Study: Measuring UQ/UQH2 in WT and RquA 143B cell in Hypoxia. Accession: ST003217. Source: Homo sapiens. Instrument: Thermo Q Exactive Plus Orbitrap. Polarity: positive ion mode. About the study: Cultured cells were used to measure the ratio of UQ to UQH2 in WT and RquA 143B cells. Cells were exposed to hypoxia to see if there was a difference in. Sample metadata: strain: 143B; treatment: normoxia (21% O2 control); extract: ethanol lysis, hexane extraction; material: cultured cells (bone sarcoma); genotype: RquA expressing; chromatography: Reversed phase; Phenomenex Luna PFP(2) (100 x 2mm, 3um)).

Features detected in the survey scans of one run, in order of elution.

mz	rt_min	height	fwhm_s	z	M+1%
844.532	0.68	1.7e5	9	-	-
788.051	0.69	1.1e5	10	-	-
806.068	0.69	5.7e4	8	-	-
888.542	0.69	8.6e4	3	-	-
843.676	0.69	6.8e4	1	-	-
850.469	0.69	9.8e4	2	-	-
717.556	0.69	8.7e4	4	-	-
852.494	0.69	7.6e4	2	-	-
863.518	0.69	7.0e4	3	-	-
902.555	0.69	5.0e4	1	-	-
880.601	0.69	4.1e4	1	-	-
680.505	0.69	9.1e4	7	-	-
827.680	0.69	5.9e4	3	-	-
805.558	0.70	9.0e4	9	-	-
782.055	0.70	4.4e4	1	-	-
665.451	0.70	4.0e4	1	-	-
632.636	0.70	1.5e5	2	-	-
613.614	0.70	1.1e5	4	-	-
610.593	0.70	7.9e4	4	1	31
630.622	0.70	7.5e4	4	-	-
781.059	0.70	5.6e4	3	-	-
850.673	0.71	1.3e5	6	-	-
852.497	0.71	7.8e4	1	-	-
843.689	0.71	7.6e4	2	-	-
767.051	0.71	5.9e4	6	-	-
867.667	0.71	5.6e4	2	-	-
652.541	0.71	5.1e4	3	-	-
851.489	0.71	4.1e4	1	-	-
708.555	0.71	7.2e4	3	-	-
841.719	0.71	6.7e4	1	-	-
850.493	0.71	8.8e4	1	-	-
604.540	0.71	6.3e4	7	-	-
795.064	0.71	5.2e4	9	-	-
787.067	0.71	4.9e4	9	-	-
807.085	0.71	4.3e4	2	-	-
803.052	0.71	4.0e4	2	-	-
888.552	0.71	8.2e4	1	-	-
775.037	0.71	5.7e4	2	-	-
688.525	0.72	9.0e4	7	-	-
789.049	0.72	4.7e4	1	1	59
902.547	0.72	4.6e4	1	-	-
841.702	0.72	5.8e4	2	-	-
616.633	0.72	4.9e4	6	-	-
801.049	0.72	1.2e5	10	-	-
886.515	0.72	1.2e5	3	-	-
765.577	0.72	5.9e4	2	-	-
759.056	0.72	4.6e4	4	-	-
846.635	0.72	6.4e4	1	-	-
849.662	0.72	5.4e4	1	-	-
829.555	0.72	5.3e4	2	-	-
664.449	0.73	1.2e5	3	-	-
840.530	0.73	9.2e4	0	-	-
928.488	0.73	8.6e4	2	-	-
689.531	0.73	4.1e4	1	-	-
701.519	0.73	7.4e4	1	-	-
808.080	0.73	4.9e4	4	-	-
786.119	0.73	4.7e4	7	-	-
759.068	0.73	4.4e4	1	-	-
839.641	0.73	8.6e4	1	-	-
870.536	0.73	9.5e4	1	-	-
772.075	0.73	9.4e4	3	1	61
805.557	0.73	9.0e4	8	-	-
861.521	0.73	6.4e4	1	-	-
912.531	0.73	5.3e4	6	-	-
847.636	0.73	5.0e4	1	-	-
954.511	0.73	4.4e4	1	-	-
717.550	0.73	4.3e4	1	-	-
840.515	0.74	1.8e5	3	1	52
846.652	0.74	1.2e5	4	-	-
782.329	0.74	7.9e4	3	-	-
801.655	0.74	7.5e4	1	-	-
929.503	0.74	7.2e4	5	-	-
867.531	0.74	6.9e4	1	-	-
996.485	0.74	5.7e4	5	-	-
755.042	0.74	5.3e4	2	1	54
700.491	0.74	1.9e5	3	-	-
785.082	0.74	1.0e5	3	-	-
768.050	0.74	6.6e4	4	-	-
798.088	0.74	5.8e4	2	-	-
770.060	0.74	1.5e5	4	1	27
848.650	0.74	7.3e4	3	-	-
844.624	0.74	5.4e4	2	-	-
894.540	0.74	3.9e4	1	-	-
976.501	0.74	5.9e4	3	1	62
869.535	0.74	4.5e4	2	-	-
854.564	0.74	4.5e4	3	-	-
978.512	0.74	4.3e4	3	-	-
725.548	0.74	1.9e5	4	-	-
809.081	0.74	1.5e5	4	1	63
946.559	0.74	1.3e5	1	-	-
885.545	0.74	1.2e5	4	-	-
907.514	0.74	9.0e4	3	-	-
817.056	0.74	6.5e4	2	2	148
830.066	0.74	6.0e4	3	1	63
965.531	0.74	4.9e4	2	-	-
938.521	0.74	4.5e4	3	-	-
916.529	0.74	4.1e4	3	-	-
839.664	0.75	8.0e4	2	-	-
865.640	0.75	5.3e4	2	-	-
851.054	0.75	5.2e4	2	-	-
870.514	0.75	8.8e4	3	-	-
782.270	0.75	8.0e4	4	-	-
614.819	0.75	4.7e4	3	-	-
974.500	0.75	4.1e4	2	1	75
931.523	0.75	1.8e5	1	-	-
860.596	0.75	8.1e4	3	-	-
790.086	0.75	6.1e4	3	-	-
890.507	0.75	5.5e4	1	-	-
933.541	0.75	4.9e4	2	-	-
972.496	0.75	8.2e4	1	-	-
776.076	0.75	7.0e4	3	-	-
862.491	0.75	6.5e4	3	-	-
952.529	0.75	6.2e4	3	-	-
841.538	0.75	5.9e4	1	-	-
693.837	0.75	4.8e4	2	-	-
746.888	0.75	4.5e4	2	-	-
682.806	0.75	4.4e4	2	-	-
618.830	0.75	4.1e4	3	-	-
946.545	0.75	1.4e5	2	-	-
636.884	0.75	1.1e5	2	-	-
625.851	0.75	5.5e4	2	-	-
921.549	0.75	5.5e4	2	-	-
867.819	0.75	5.5e4	1	1	54
658.479	0.75	4.6e4	3	-	-
765.547	0.75	4.3e4	1	-	-
913.186	0.75	4.2e4	1	-	-
964.787	0.76	1.8e5	2	1	25
931.528	0.76	1.8e5	3	1	71
848.789	0.76	1.6e5	2	-	-
694.834	0.76	1.5e5	2	-	-
872.827	0.76	1.3e5	1	-	-
736.855	0.76	1.2e5	1	-	-
898.052	0.76	7.5e4	3	-	-
969.802	0.76	5.8e4	2	-	-
935.806	0.76	5.7e4	1	-	-
889.513	0.76	5.3e4	1	-	-
651.863	0.76	5.2e4	2	-	-
845.198	0.76	4.0e4	1	-	-
882.864	0.76	4.0e4	2	-	-
940.825	0.76	1.1e5	1	-	-
804.842	0.76	1.1e5	2	-	-
984.773	0.76	9.5e4	2	-	-
764.831	0.76	8.7e4	2	1	68
886.548	0.76	7.4e4	2	-	-
900.818	0.76	6.5e4	1	1	87
723.493	0.76	6.3e4	3	-	-
968.800	0.76	5.3e4	2	-	-
906.532	0.76	5.0e4	2	-	-
780.798	0.76	1.6e5	2	-	-
910.544	0.76	1.4e5	4	-	-
696.848	0.76	1.4e5	2	1	32
812.505	0.76	1.2e5	2	-	-
804.836	0.76	1.0e5	1	-	-
668.869	0.76	1.0e5	2	-	-
940.818	0.76	1.0e5	2	-	-
905.499	0.76	7.0e4	2	-	-
900.808	0.76	7.0e4	2	1	82
932.045	0.76	6.2e4	1	-	-
980.672	0.76	6.2e4	1	-	-
847.654	0.76	5.8e4	3	-	-
912.692	0.76	5.8e4	1	-	-
947.550	0.76	5.7e4	3	-	-
600.883	0.76	5.7e4	2	-	-
926.554	0.76	4.8e4	2	-	-
901.564	0.76	4.5e4	2	-	-
864.062	0.76	4.3e4	3	-	-
958.515	0.76	4.2e4	2	-	-
626.846	0.76	1.7e5	2	1	12
628.859	0.76	1.7e5	2	1	25
820.498	0.76	1.3e5	2	-	-
916.789	0.76	1.2e5	2	-	-
884.556	0.76	1.0e5	3	2	76
948.486	0.76	9.1e4	3	1	71
832.820	0.76	8.2e4	2	-	-
972.485	0.76	7.8e4	2	-	-
678.901	0.76	5.7e4	2	-	-
956.481	0.76	5.6e4	1	-	-
861.537	0.76	4.4e4	2	-	-
719.849	0.76	4.2e4	2	-	-
930.473	0.76	6.5e4	1	-	-
610.916	0.76	6.2e4	2	-	-
863.535	0.76	6.0e4	2	-	-
858.604	0.77	1.9e5	5	-	-
879.580	0.77	1.6e5	3	-	-
835.658	0.77	1.5e5	3	-	-
897.546	0.77	9.3e4	3	1	70
911.551	0.77	7.6e4	4	-	-
902.564	0.77	6.9e4	2	-	-
888.510	0.77	6.8e4	3	-	-
833.581	0.77	1.7e5	5	-	-
880.487	0.77	1.2e5	3	1	68
826.529	0.77	1.1e5	2	-	-
900.570	0.77	8.2e4	3	-	-
799.655	0.77	8.1e4	1	-	-
813.530	0.77	7.5e4	2	-	-
857.576	0.77	6.0e4	2	-	-
896.538	0.77	5.9e4	3	-	-
919.042	0.77	5.2e4	1	-	-
763.067	0.77	4.4e4	2	-	-
727.509	0.77	2.0e5	2	-	-
908.518	0.77	1.1e5	4	-	-
933.537	0.77	6.4e4	1	-	-
666.239	0.77	4.5e4	1	-	-
829.556	0.77	1.6e5	4	-	-
769.058	0.77	5.1e4	4	-	-
642.239	0.77	4.7e4	2	-	-
710.227	0.77	3.9e4	1	-	-
718.835	0.78	1.3e5	1	-	-
854.811	0.78	8.2e4	1	-	-
922.802	0.78	7.3e4	1	-	-
990.789	0.78	4.9e4	1	-	-
952.540	0.78	4.8e4	2	-	-
802.081	0.78	4.1e4	1	-	-
650.851	0.78	1.9e5	1	-	-
729.536	0.78	7.4e4	4	-	-
907.528	0.78	7.1e4	1	-	-
640.822	0.78	5.9e4	1	-	-
782.864	0.78	5.1e4	1	-	-
972.499	0.78	4.7e4	1	-	-
708.810	0.78	4.1e4	1	-	-
642.825	0.78	4.0e4	1	-	-
727.526	0.78	1.8e5	1	-	-
960.514	0.78	1.1e5	3	1	58
859.607	0.78	9.7e4	4	-	-
828.554	0.78	2.0e5	4	-	-
860.513	0.78	8.5e4	1	-	-
841.511	0.78	6.8e4	1	1	57
831.568	0.78	5.5e4	1	-	-
660.805	0.78	3.9e4	1	-	-
848.538	0.78	6.9e4	3	1	49
666.826	0.78	4.4e4	1	-	-
934.516	0.79	1.5e5	2	1	64
913.530	0.79	4.1e4	1	-	-
840.529	0.79	1.2e5	1	-	-
804.059	0.79	6.5e4	3	-	-
882.509	0.79	6.0e4	2	-	-
961.537	0.79	4.2e4	1	-	-
954.507	0.79	5.0e4	2	-	-
845.518	0.79	8.1e4	1	-	-
863.641	0.79	5.0e4	1	-	-
648.464	0.79	4.5e4	1	-	-
895.546	0.79	4.1e4	2	-	-
880.600	0.79	3.9e4	1	-	-
830.536	0.79	1.2e5	1	-	-
870.547	0.79	7.0e4	4	-	-
717.563	0.79	5.4e4	2	-	-
787.489	0.79	5.0e4	1	-	-
950.498	0.79	4.6e4	3	-	-
844.528	0.80	1.6e5	6	-	-
700.518	0.80	1.2e5	1	-	-
817.696	0.80	1.2e5	2	-	-
804.549	0.80	1.1e5	13	-	-
848.526	0.80	1.0e5	2	-	-
874.568	0.80	7.6e4	2	-	-
863.656	0.80	6.6e4	1	-	-
791.055	0.80	5.5e4	2	1	64
849.553	0.80	5.4e4	1	-	-
886.508	0.80	1.1e5	1	-	-
928.481	0.80	7.7e4	2	-	-
925.513	0.80	5.8e4	3	-	-
787.304	0.80	4.7e4	1	-	-
848.675	0.80	4.1e4	1	-	-
761.217	0.80	5.1e4	2	-	-
817.721	0.80	1.5e5	1	-	-
701.521	0.80	5.3e4	1	-	-
972.652	0.80	4.4e4	1	-	-
866.665	0.80	6.8e4	2	-	-
875.572	0.80	4.0e4	1	-	-
630.621	0.81	1.8e5	0	1	30
601.519	0.81	5.7e4	1	-	-
848.657	0.81	6.9e4	1	-	-
849.678	0.81	5.6e4	2	-	-
928.636	0.81	1.3e5	2	-	-
647.458	0.81	1.1e5	1	1	49
753.553	0.82	1.3e5	1	-	-
801.666	0.82	1.1e5	3	-	-
830.563	0.82	1.0e5	2	-	-
760.140	0.82	4.7e4	3	-	-
708.554	0.82	7.0e4	4	-	-
604.538	0.82	6.5e4	3	-	-
701.528	0.82	6.5e4	3	-	-
841.700	0.82	5.9e4	1	-	-
691.542	0.82	4.7e4	4	-	-
786.483	0.82	1.7e5	3	-	-
793.061	0.82	8.0e4	3	-	-
829.694	0.82	5.8e4	3	-	-
862.504	0.82	4.5e4	1	-	-
876.547	0.82	7.2e4	2	1	71
929.648	0.82	6.5e4	1	-	-
845.536	0.82	6.3e4	1	-	-
918.528	0.82	4.4e4	1	-	-
776.654	0.82	1.4e5	3	-	-
605.548	0.82	8.0e4	3	-	-
786.300	0.83	1.4e5	4	-	-
801.686	0.83	1.2e5	2	-	-
760.218	0.83	1.1e5	4	-	-
850.691	0.83	1.1e5	1	-	-
739.543	0.83	1.0e5	12	-	-
843.696	0.83	7.0e4	2	-	-
889.544	0.83	5.7e4	3	-	-
868.510	0.83	4.6e4	3	-	-
786.368	0.83	1.4e5	3	-	-
886.514	0.83	1.3e5	1	-	-
848.676	0.83	9.1e4	1	-	-
827.682	0.83	5.5e4	2	-	-
835.614	0.83	1.1e5	12	-	-
905.584	0.83	5.6e4	2	-	-
826.673	0.84	8.2e4	2	-	-
843.702	0.84	6.7e4	1	-	-
828.555	0.84	6.0e4	1	-	-
902.548	0.84	3.9e4	1	-	-
760.052	0.84	5.3e4	2	-	-
825.655	0.84	1.6e5	1	-	-
702.540	0.84	5.0e4	2	-	-
784.044	0.84	4.6e4	1	-	-
851.506	0.84	4.1e4	2	-	-
728.546	0.84	9.8e4	9	-	-
830.566	0.84	9.7e4	10	-	-
862.509	0.84	7.1e4	1	-	-
853.496	0.84	3.9e4	1	-	-
743.566	0.84	1.1e5	5	-	-
863.642	0.84	5.9e4	1	-	-
795.063	0.84	4.3e4	6	-	-
918.515	0.84	3.9e4	1	-	-
817.712	0.85	1.8e5	3	-	-
761.877	0.85	1.4e5	13	-	-
799.534	0.85	1.4e5	1	-	-
786.897	0.85	1.3e5	1	-	-
904.591	0.85	1.3e5	18	-	-
760.956	0.85	1.1e5	4	-	-
717.558	0.85	8.1e4	3	-	-
761.040	0.85	6.8e4	19	-	-
789.050	0.85	6.0e4	6	-	-
787.065	0.85	5.5e4	5	-	-
842.545	0.85	5.2e4	1	-	-
871.551	0.85	4.9e4	6	-	-
842.667	0.85	1.0e5	1	-	-
775.032	0.85	4.7e4	5	-	-
863.503	0.85	4.0e4	2	-	-
796.064	0.85	4.7e4	3	-	-
802.051	0.85	5.4e4	1	-	-
702.531	0.85	4.6e4	0	-	-
845.522	0.85	8.5e4	2	1	60
848.648	0.85	7.6e4	2	1	73
898.560	0.85	3.9e4	1	-	-
799.652	0.86	1.7e5	3	-	-
615.627	0.86	1.6e5	2	1	38
613.614	0.86	1.4e5	2	-	-
801.655	0.86	1.1e5	1	-	-
610.591	0.86	9.5e4	2	1	36
606.548	0.86	4.4e4	17	-	-
804.677	0.86	4.4e4	2	-	-
647.458	0.86	1.9e5	0	1	38
664.444	0.86	1.4e5	1	-	-
604.533	0.86	7.6e4	1	-	-
802.063	0.86	7.1e4	7	-	-
861.503	0.86	1.7e5	18	1	36
651.533	0.86	8.1e4	10	-	-
794.060	0.86	5.3e4	7	-	-
791.633	0.87	6.3e4	2	-	-
877.525	0.87	4.8e4	4	-	-
785.076	0.87	4.6e4	1	-	-
853.494	0.87	4.2e4	3	-	-
858.596	0.87	4.1e4	2	-	-
786.368	0.87	1.4e5	0	-	-
734.301	0.87	4.0e4	1	-	-
892.676	0.87	3.9e4	1	-	-
842.682	0.87	1.4e5	1	-	-
854.546	0.87	9.0e4	2	-	-
787.489	0.87	7.5e4	3	-	-
801.526	0.87	4.2e4	2	-	-
680.503	0.87	8.2e4	7	-	-
814.063	0.87	5.7e4	5	-	-
845.535	0.88	7.4e4	7	-	-
717.569	0.88	7.0e4	2	-	-
637.500	0.88	6.2e4	8	-	-
901.523	0.88	3.9e4	1	-	-
843.692	0.88	6.7e4	1	-	-
787.371	0.88	6.4e4	1	-	-
792.035	0.88	5.1e4	8	-	-
772.067	0.88	4.2e4	2	-	-
701.529	0.88	5.9e4	5	-	-
828.676	0.88	5.7e4	4	-	-
765.590	0.88	5.5e4	1	-	-
849.655	0.88	5.5e4	2	-	-
760.052	0.88	5.3e4	4	-	-
775.035	0.88	5.2e4	7	-	-
887.548	0.88	1.5e5	26	-	-
776.663	0.88	1.1e5	4	-	-
905.594	0.88	7.3e4	10	-	-
851.673	0.88	7.0e4	9	-	-
851.496	0.88	6.0e4	7	-	-
702.544	0.88	5.9e4	3	-	-
760.141	0.88	5.1e4	3	-	-
885.558	0.88	4.7e4	3	-	-
785.070	0.88	4.3e4	1	-	-
664.545	0.88	4.2e4	1	-	-
852.496	0.89	9.0e4	17	-	-
831.565	0.89	5.4e4	11	-	-
759.049	0.89	4.4e4	4	-	-
